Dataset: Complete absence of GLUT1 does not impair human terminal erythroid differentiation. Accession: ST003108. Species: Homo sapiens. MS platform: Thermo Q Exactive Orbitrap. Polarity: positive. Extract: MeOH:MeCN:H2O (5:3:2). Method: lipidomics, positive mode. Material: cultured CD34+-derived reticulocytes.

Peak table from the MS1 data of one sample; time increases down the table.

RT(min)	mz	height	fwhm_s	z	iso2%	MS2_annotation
0.31	138.938	1.0e6	6	-	-
0.31	538.885	9.8e5	5	-	-
0.31	686.916	9.8e5	5	-	-
0.31	644.932	9.5e5	4	-	-
0.31	627.056	9.2e5	5	-	-
0.31	776.988	8.4e5	7	-	-
0.31	350.918	8.4e5	6	-	-
0.31	561.027	7.5e5	5	-	-
0.31	220.941	7.2e5	5	-	-
0.31	590.937	7.0e5	5	-	-
0.31	761.016	7.0e5	4	-	-
0.31	792.962	6.9e5	7	-	-
0.31	654.969	6.8e5	5	-	-
0.31	342.847	6.8e5	6	-	-
0.31	456.882	6.6e5	5	-	-
0.31	606.912	6.3e5	5	-	-
0.31	540.882	5.9e5	4	-	-
0.31	643.030	5.7e5	4	-	-
0.31	585.374	5.6e5	5	-	-
0.31	234.917	5.0e5	5	-	-
0.31	316.212	4.8e5	5	-	-
0.31	326.873	4.7e5	6	-	-
0.31	358.821	4.5e5	6	-	-
0.31	858.993	4.4e5	4	-	-
0.31	146.019	4.3e5	6	-	-
0.31	318.918	4.2e5	4	-	-
0.31	344.910	4.2e5	5	-	-
0.31	618.985	4.1e5	5	-	-
0.31	458.879	3.8e5	4	-	-
0.31	376.876	2.6e5	5	-	-
0.33	196.878	2.2e6	10	-	-
0.33	142.948	1.4e6	13	-	-
0.33	246.933	6.6e5	6	-	-
0.33	262.907	6.4e5	7	-	-
0.33	144.927	5.9e5	5	-	-
0.33	370.868	5.2e5	7	-	-
0.33	308.933	5.0e5	4	-	-
0.33	354.894	4.7e5	9	-	-
0.33	292.959	4.6e5	4	-	-
0.33	212.852	4.5e5	7	-	-
0.33	160.901	4.4e5	4	-	-
0.33	158.922	4.2e5	9	-	-
0.33	198.876	3.7e5	7	-	-
0.33	242.962	3.6e5	4	-	-
0.33	276.818	3.1e5	6	-	-
0.33	182.902	3.1e5	7	-	-
0.33	128.954	2.8e5	5	-	-
0.33	278.881	2.5e5	6	-	-
0.33	388.022	2.5e5	5	-	-
0.33	406.949	2.4e5	7	-	-
0.33	324.907	2.4e5	4	-	-
0.35	332.912	8.5e5	10	-	-
0.35	348.886	6.6e5	9	-	-
0.35	344.059	5.1e5	10	-	-
0.35	191.077	3.1e5	7	-	-
0.35	384.967	3.1e5	9	-	-
0.35	422.923	2.5e5	5	-	-
0.35	379.130	2.4e5	9	-	-
0.35	382.015	2.2e5	6	-	-
0.35	364.860	2.1e5	7	-	-
0.35	551.969	1.9e5	8	-	-
0.35	174.896	1.8e5	7	-	-
0.35	206.055	1.8e5	8	-	-
0.37	310.930	1.3e6	10	-	-
0.37	485.358	1.3e6	5	1	-	C26H49N2O6+
0.37	523.314	9.8e5	5	-	-
0.37	326.904	7.3e5	9	-	-
0.37	411.296	5.0e5	10	1	-
0.37	333.167	4.7e5	4	-	-
0.37	507.340	4.6e5	5	-	-
0.37	362.985	4.4e5	14	-	-
0.37	304.922	3.6e5	13	-	-
0.37	217.143	3.3e5	7	-	-
0.37	529.986	3.1e5	10	-	-
0.37	243.183	3.0e5	5	-	-
0.37	450.018	2.8e5	9	-	-
0.37	348.070	2.6e5	13	-	-
0.37	344.984	1.7e5	35	-	-
0.39	288.948	1.8e6	14	-	-
0.39	184.073	3.4e5	14	-	-
0.39	322.077	2.7e5	17	-	-	C11H16NO10+
0.39	147.113	2.2e5	23	-	-
0.39	247.004	2.0e5	34	-	-
0.42	266.967	1.8e6	32	1	-
0.42	508.003	4.6e5	30	1	-
0.42	228.196	2.2e5	4	-	-
0.42	295.190	1.9e5	4	-	-	C17H27O4+
0.44	289.141	2.0e6	6	-	-
0.44	353.092	1.2e6	4	-	-
0.44	339.154	9.2e5	5	-	-
0.44	369.066	8.5e5	4	-	-
0.44	305.115	8.3e5	4	-	-
0.44	271.089	7.1e5	5	-	-
0.44	249.149	6.7e5	4	-	-	C15H21O3+
0.44	355.128	5.4e5	5	-	-
0.44	428.037	3.3e5	30	-	-
0.44	322.993	3.2e5	32	-	-	C6H13O11P2+
0.46	189.086	9.9e5	5	-	-
0.46	235.133	8.7e5	6	1	-	C14H19O3+
0.48	257.115	3.1e5	8	1	-
0.52	425.136	5.3e5	5	-	-
0.52	445.233	4.1e5	4	1	-
0.54	434.780	3.4e5	8	2	-
0.59	266.139	3.4e5	4	-	-
0.61	599.390	8.4e5	4	1	8
0.61	637.346	2.3e5	10	-	-
0.63	323.159	1.2e7	5	1	2
0.63	339.133	7.7e6	5	1	7
0.63	296.222	5.4e6	5	1	-
0.63	405.162	2.5e6	4	1	-
0.63	421.136	1.8e6	4	1	-
0.63	317.151	1.7e6	4	1	-
0.63	355.107	1.4e6	4	1	13
0.63	301.177	1.1e6	4	1	-
0.63	487.165	8.8e5	4	1	-
0.63	503.139	6.8e5	4	1	-
0.63	167.070	4.3e5	4	-	-
0.63	437.110	4.2e5	4	-	-
0.63	381.118	3.1e5	4	-	-
0.63	397.092	2.8e5	4	-	-
0.63	569.169	2.1e5	5	-	-
0.63	585.143	2.0e5	4	-	-
0.63	227.128	1.9e5	4	-	-
0.63	443.118	1.8e5	4	-	-
0.63	519.114	1.8e5	4	-	-
0.65	384.293	3.9e5	5	1	-
0.70	214.123	1.1e6	5	1	-
0.70	158.165	1.0e6	47	1	-	C8H20N3+
0.72	473.265	8.1e5	5	1	-
0.72	453.167	5.5e5	5	-	-
0.72	415.211	2.5e5	4	-	-
0.74	257.234	1.9e5	31	1	-
0.76	267.123	5.7e6	5	1	2	C14H19O5+
0.76	435.214	4.4e6	5	1	6
0.76	341.196	2.9e6	5	1	-	C18H29O6+
0.76	414.285	2.1e6	5	1	-
0.76	285.133	2.1e6	5	1	-	C14H21O6+
0.76	419.240	2.0e6	5	1	-
0.76	397.258	1.8e6	4	1	-
0.76	323.185	1.3e6	5	1	-	C18H27O5+
0.76	594.160	4.1e5	4	-	-
0.76	259.169	2.8e5	5	-	-
0.76	455.312	2.3e5	4	-	-	C24H43N2O6+
0.76	195.102	2.1e5	5	-	-
0.80	384.772	5.7e5	13	2	-
0.80	768.536	5.4e5	9	1	12
0.80	343.296	1.9e5	4	-	-
0.85	228.138	1.9e5	4	1	-
0.85	146.165	1.8e5	90	-	-
0.89	225.108	2.1e5	83	1	15
0.93	274.274	1.2e6	5	1	-
0.93	165.051	3.5e5	74	1	-
0.93	181.028	3.2e5	83	1	-
0.96	200.237	2.5e6	7	1	-
1.00	184.082	6.1e5	117	-	-
1.06	214.253	1.4e7	7	1	1
1.09	227.223	2.5e6	46	1	1	C12H27N4+
1.09	249.205	1.8e5	30	1	-
1.11	230.248	1.0e6	7	1	-
1.11	223.064	3.5e5	5	-	-
1.13	304.300	2.6e6	5	1	3	C21H38N [M]+
1.17	288.290	3.0e5	4	1	-	C17H38NO2+
1.22	262.253	4.1e5	9	1	-	C18H32N+
1.22	400.222	1.9e5	8	1	-
1.24	378.240	2.2e6	9	1	2
1.24	372.311	3.3e5	5	-	-
1.30	149.023	4.8e5	81	-	-	C8H5O3+
1.30	301.141	3.0e5	9	1	-
1.30	361.274	2.3e5	5	-	-	C23H37O3+
1.33	337.274	4.0e5	5	-	-
1.37	882.568	7.0e5	4	1	17
1.37	441.788	6.3e5	4	2	-
1.37	398.326	1.8e5	5	1	-
1.41	228.269	3.1e6	7	1	-
1.41	298.347	3.7e5	7	1	-
1.41	280.264	2.0e5	8	1	-
1.43	386.326	2.0e5	8	1	-	C22H44NO4+
1.46	380.256	8.3e6	8	1	3
1.46	264.268	1.8e6	9	1	2
1.46	402.238	5.8e5	8	1	-
1.46	362.245	5.8e5	9	1	-
1.46	363.289	4.7e5	5	-	-
1.48	452.277	2.6e5	7	1	-	LPE 16:1, C21H42NO7P [M+H]+
1.48	448.342	1.9e5	4	-	-
1.50	332.331	3.9e6	7	1	3
1.50	244.139	2.7e5	138	-	-
1.52	297.082	4.0e5	5	-	-
1.52	200.059	3.4e5	133	-	-
1.52	313.321	3.3e5	4	-	-
1.52	526.293	2.2e5	5	-	-
1.52	223.064	2.0e5	7	-	-
1.52	482.324	1.8e5	4	-	-
1.54	242.284	7.9e6	5	1	1	C16H36N+
1.54	502.293	3.6e6	7	1	-
1.54	544.340	5.3e5	7	1	-
1.54	339.289	3.6e5	5	-	-	C21H39O3+
1.54	361.273	3.0e5	4	-	-	C23H37O3+
1.54	412.342	2.1e5	4	-	-
1.56	520.340	2.8e6	5	1	5
1.59	258.279	4.3e6	5	1	-
1.59	382.272	1.2e6	9	1	-
1.59	466.329	6.1e5	8	-	-	C23H48NO6P [M+H]+
1.61	400.342	5.1e6	4	1	-	C23H46NO4+
1.61	281.295	1.7e6	4	1	-
1.61	450.358	4.3e5	4	1	-	C27H48NO4+
1.61	314.342	2.7e5	4	-	-
1.61	478.293	2.2e5	7	-	-
1.61	600.468	1.8e5	5	-	-	C30H66NO10+
1.63	282.279	5.2e5	5	1	-
1.63	300.290	2.7e5	5	-	-
1.63	556.442	2.1e5	5	-	-
1.63	394.272	1.9e5	13	1	-
1.65	328.321	1.8e6	4	-	-
1.65	512.416	2.0e5	7	1	-
1.67	284.331	2.7e5	5	-	-
1.67	468.390	1.9e5	7	1	-
1.70	496.339	2.8e7	4	1	5	C24H51NO7P+
1.70	326.378	3.4e6	7	1	3
1.70	426.357	2.9e6	4	1	-	C25H48NO4+
1.70	518.321	1.1e6	4	-	-
1.70	466.293	8.9e5	5	1	-	LPE 17:1, C22H44NO7P [M+H]+
1.70	327.337	6.1e5	4	-	-
1.70	402.358	5.6e5	4	-	-
1.70	546.355	4.6e5	5	1	-
1.70	277.176	2.7e5	139	-	-
1.72	414.357	8.8e5	5	-	-	CAR 17:0, C24H47NO4 [M+H]+
1.72	594.376	6.9e5	5	-	-
1.72	813.521	2.3e5	4	1	-
1.72	316.321	2.2e5	7	-	-
1.72	331.310	2.1e5	5	-	-
1.72	750.525	2.0e5	5	1	-
1.72	341.352	2.0e5	4	-	-
1.72	680.376	1.9e5	5	-	-
1.74	601.334	1.7e6	4	1	-
1.74	454.293	1.1e6	4	1	-	LPE 16:0, C21H44NO7P [M+H]+
1.74	341.305	9.0e5	5	1	-
1.74	678.433	2.2e5	7	1	-
1.74	375.767	2.0e5	5	-	-
1.76	583.324	3.0e6	4	1	-
1.76	475.297	1.9e6	4	-	-
1.76	526.314	1.7e6	5	1	-
1.76	624.350	1.5e6	5	1	-
1.76	533.350	1.1e6	4	-	-
1.76	552.329	6.3e5	5	-	-	C26H51NO9P+
1.76	504.308	4.6e5	10	1	-	LPE 20:3, C25H46NO7P [M+H]+
1.76	526.431	2.3e5	12	1	-
1.76	622.408	1.8e5	9	-	-
1.78	522.355	4.4e6	5	1	5
1.78	482.405	2.4e5	12	1	-	C25H56NO7+
1.78	850.542	2.4e5	5	-	-	PC 42:12, C50H76NO8P [M+H]+
1.78	256.300	2.3e5	5	-	-
1.80	480.345	3.8e6	5	1	-	C24H51NO6P+
1.80	360.362	1.8e6	5	1	-	C25H46N [M]+
1.80	530.324	7.9e5	4	1	-	LPE 22:4, C27H48NO7P [M+H]+
1.80	480.309	7.1e5	8	1	-	C23H47NO7P+
1.80	636.423	4.3e5	5	1	-
1.80	580.361	2.0e5	9	-	-
1.80	452.350	1.9e5	5	-	-	C23H51NO5P+
1.83	482.361	1.9e6	4	-	-	C24H53NO6P+
1.83	443.210	1.1e6	4	-	-
1.83	438.379	2.2e5	13	1	-	C23H52NO6+
1.83	578.345	1.9e5	5	-	-
1.85	510.356	2.4e6	7	1	5
1.85	650.439	1.7e6	5	1	8
1.85	558.319	3.5e5	4	-	-
1.87	300.290	4.1e5	5	-	-
1.87	690.457	2.8e5	4	-	-
1.87	562.835	2.0e5	5	-	-
1.89	508.376	9.8e5	5	1	-
1.89	438.298	4.7e5	5	-	-
1.89	608.392	2.3e5	5	1	-	C30H59NO9P+
1.89	491.293	2.0e5	8	-	-
1.89	680.449	1.9e5	8	-	-
1.91	309.326	7.9e5	4	-	-
1.91	494.360	4.4e5	5	1	-	C25H52NO6P [M+H]+
1.91	371.101	3.6e5	5	1	16
1.94	428.373	6.5e6	5	-	-
1.94	466.329	2.7e5	5	-	-
1.94	496.377	1.8e5	5	-	-
1.96	286.310	7.9e5	5	1	-
1.96	270.315	6.2e5	6	1	-
1.96	464.313	5.2e5	5	-	-
1.96	778.558	2.4e5	5	1	-
1.98	566.381	2.3e5	5	-	-
1.98	496.420	2.1e5	8	1	-
2.00	524.371	1.2e8	5	1	6
2.00	546.352	4.8e6	5	1	-	C26H54NNaO7P+
2.00	582.423	3.7e6	5	-	-
2.00	562.326	1.7e6	5	-	-
2.00	532.339	1.2e6	5	1	-	LPE 22:3, C27H50NO7P [M+H]+
2.00	622.407	6.7e5	5	-	-	C31H61NO9P+
2.00	430.389	3.1e5	5	-	-
2.00	506.360	3.0e5	4	-	-
2.00	184.073	2.8e5	8	-	-
2.00	850.579	2.5e5	9	1	-
2.00	259.169	2.3e5	5	-	-
2.00	452.395	2.1e5	8	1	-
2.00	631.331	1.8e5	5	-	-
2.02	808.568	4.7e6	5	1	-
2.02	580.361	1.1e6	4	-	-	C28H55NO9P+
2.02	830.552	3.2e5	6	1	-
2.02	848.563	1.8e5	8	1	-
2.04	674.462	1.4e7	5	-	-
2.04	716.491	2.5e6	4	1	-
2.04	482.324	2.3e6	5	1	-
2.04	256.263	1.4e6	9	1	-
2.04	267.122	5.9e5	6	-	-
2.04	550.387	2.5e5	6	1	-
2.04	552.403	2.3e5	5	-	-	LPC 20:0, C28H58NO7P [M+H]+
2.06	412.389	1.1e6	8	1	3
2.06	354.336	5.2e5	6	1	-	C22H44NO2+
2.06	664.454	4.6e5	7	1	22
2.06	336.326	3.6e5	8	1	-	C22H42NO+
2.06	806.553	2.9e5	8	1	-
2.09	678.470	9.7e5	9	1	-	C35H69NO9P+
2.09	388.394	6.2e5	5	-	-	C27H50N [M]+
2.09	508.376	6.0e5	7	1	-
2.09	834.585	4.4e5	22	1	-
2.09	554.176	3.6e5	4	-	-
2.09	371.101	3.6e5	7	1	-
2.09	430.271	2.4e5	5	1	-
2.11	510.392	2.5e6	4	1	-	LPC O-18:0, C26H56NO6P [M+H]+
2.11	788.543	5.1e5	9	1	-
2.11	792.573	2.8e5	5	1	24
2.11	822.585	2.6e5	7	1	13
2.13	538.387	6.2e5	7	1	-	LPC 19:0, C27H56NO7P [M+H]+
2.13	564.366	4.8e5	5	-	-
2.15	466.329	5.1e6	4	1	-
2.15	468.346	9.8e5	4	-	-
2.17	692.486	3.2e5	5	1	-
2.20	878.611	4.8e5	8	1	18
2.22	832.569	2.6e5	18	1	-
2.24	836.600	4.2e6	5	1	14
2.24	594.413	9.6e5	5	1	-
2.24	858.584	4.1e5	19	-	-
2.24	760.548	2.7e5	7	1	-
2.24	876.595	2.2e5	12	1	-
2.24	363.253	2.2e5	8	1	-
2.26	552.403	2.9e5	4	-	-	LPC 20:0, C28H58NO7P [M+H]+
2.26	646.444	2.2e5	4	-	-	PC 26:2, C34H64NO8P [M+H]+
2.26	444.380	2.1e5	5	-	-
2.28	790.558	3.3e6	7	1	14
2.28	608.429	3.0e5	7	-	-
2.28	812.542	2.0e5	9	1	-
2.31	284.295	1.8e6	7	1	-
2.31	628.194	6.2e5	4	1	-
2.33	816.574	1.4e6	8	1	-
2.35	401.341	2.0e7	5	1	5
2.35	367.336	4.1e6	5	1	-
2.35	788.543	1.2e6	7	1	-
2.35	385.346	9.2e5	5	1	-
2.35	459.394	5.0e5	5	-	-
2.35	519.343	2.4e5	5	1	-
2.35	592.433	2.4e5	5	-	-
2.37	622.444	1.5e6	6	1	-	PC 24:0, C32H64NO8P [M+H]+
2.37	804.574	4.5e5	10	1	14
2.37	381.298	2.5e5	5	-	-
2.39	860.600	4.3e5	16	1	-
2.41	492.404	4.0e5	5	1	-	C30H54NO4+
2.41	648.459	3.9e5	6	1	-	PC 26:1, C34H66NO8P [M+H]+
2.41	814.558	3.5e5	9	1	-
2.41	415.357	2.4e5	4	-	-
2.43	413.266	4.2e6	5	1	3
2.43	403.358	3.6e5	4	-	-
2.43	802.557	3.2e5	10	1	-
2.43	810.528	3.0e5	8	1	-
2.43	760.547	2.5e5	12	1	-
2.43	399.326	2.2e5	5	-	-
2.43	859.588	2.0e5	19	-	-
2.43	826.521	1.8e5	5	-	-
2.46	391.284	3.3e7	5	1	4
2.46	818.589	1.0e7	6	1	14
2.46	449.337	8.3e6	5	1	5
2.46	149.023	6.8e6	5	1	-
2.46	383.330	3.6e6	5	1	-
2.46	279.159	3.1e6	5	1	-
2.46	209.081	2.8e6	5	1	-
2.46	191.070	2.7e6	5	1	-	C11H11O3+
2.46	429.240	1.7e6	5	1	6
2.46	478.389	1.5e6	5	1	-
2.46	167.034	1.4e6	5	1	-
2.46	436.342	6.1e5	5	1	-
2.46	770.532	4.5e5	5	1	-
2.46	251.128	3.7e5	6	1	-	C14H19O4+
2.46	606.449	3.4e5	4	-	-	LPC 24:1, C32H64NO7P [M+H]+
2.46	758.532	3.0e5	9	1	-
2.46	261.148	2.9e5	5	-	-	C16H21O3+
2.46	786.526	2.6e5	6	1	-
2.46	842.589	2.5e5	18	1	-
2.46	463.378	2.4e5	5	-	-
2.46	691.538	1.9e5	4	-	-
2.48	371.315	3.2e6	5	1	-	Di(2-ethylhexyl) adipate, C22H42O4 [M+H]+
2.48	636.459	1.5e6	5	1	-	PC 25:0, C33H66NO8P [M+H]+
2.48	367.336	1.3e6	10	1	-
2.48	756.552	8.9e5	9	1	-	PC 34:3, C42H78NO8P [M+H]+
2.48	840.572	6.5e5	6	1	-
2.48	744.552	4.5e5	8	1	19	C41H79NO8P+
2.48	368.425	3.8e5	6	1	-
2.48	429.369	3.2e5	5	-	-
2.48	259.190	3.1e5	5	-	-
